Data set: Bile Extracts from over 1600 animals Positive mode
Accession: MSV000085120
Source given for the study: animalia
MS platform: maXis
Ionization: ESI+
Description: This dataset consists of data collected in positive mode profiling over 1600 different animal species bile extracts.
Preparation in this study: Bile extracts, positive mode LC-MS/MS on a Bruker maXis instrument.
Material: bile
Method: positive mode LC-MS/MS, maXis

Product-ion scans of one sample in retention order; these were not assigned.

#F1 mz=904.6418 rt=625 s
s [25-100%] | 226.9497, 836.6574, 837.6644
m [5-25%] | 158.9675, 294.9360, 362.9216, 430.9104, 837.5980, 838.5826, 838.6590

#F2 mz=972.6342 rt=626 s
s [25-100%] | 226.9520, 836.6617, 837.6646
m [5-25%] | 200.9545, 294.9385, 362.9234, 430.9120, 836.5078, 838.6747
w [0-5%] | 498.8960

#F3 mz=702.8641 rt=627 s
s [25-100%] | 158.9634, 184.0745, 226.9507
m [5-25%] | 227.9564, 294.9382, 362.9227, 700.5714
w [0-5%] | 124.9953, 430.9143, 699.5800

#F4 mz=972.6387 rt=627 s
s [25-100%] | 226.9485, 836.6606, 837.6654
m [5-25%] | 362.9230, 430.9173, 836.4386, 838.6589, 839.6596
w [0-5%] | 158.9536, 566.8667

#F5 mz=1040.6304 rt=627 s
s [25-100%] | 226.9500, 836.6527, 837.6640
m [5-25%] | 158.9644, 362.9167, 430.9124, 498.9041, 838.6579, 858.6491, 859.6433

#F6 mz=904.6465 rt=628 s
s [25-100%] | 226.9511, 836.6591, 837.6658
m [5-25%] | 362.9289, 430.9182, 837.5456, 838.6605
w [0-5%] | 294.9363, 836.4589

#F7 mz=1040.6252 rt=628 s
s [25-100%] | 226.9507, 836.6602, 837.6584
m [5-25%] | 362.9158, 430.9013, 498.9078, 838.6767, 858.6366, 859.6486
w [0-5%] | 858.5499

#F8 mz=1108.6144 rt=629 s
s [25-100%] | 226.9548, 836.6618, 837.6678
m [5-25%] | 362.9115, 430.9087, 566.8888, 721.5391, 836.5269, 838.6650, 858.6232

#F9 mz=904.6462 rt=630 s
s [25-100%] | 836.6580, 837.6605
m [5-25%] | 226.9511, 362.9283, 430.9029, 838.6684
w [0-5%] | 836.4359, 836.4805

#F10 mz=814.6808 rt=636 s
s [25-100%] | 184.0730, 200.9509, 226.9552, 264.2678, 270.9802
m [5-25%] | 158.9637, 252.2652, 265.2689, 282.2758, 616.6095

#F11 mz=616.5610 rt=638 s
s [25-100%] | 616.5583
m [5-25%] | 134.9850, 200.9538, 211.0347, 216.9268, 226.9523
w [0-5%] | 158.9650, 251.1202, 264.2661, 614.6108

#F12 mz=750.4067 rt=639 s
s [25-100%] | 616.5590, 709.3773, 710.3892, 711.3749
m [5-25%] | 226.9530, 270.9775, 617.5612, 709.2208, 712.3237, 712.3834
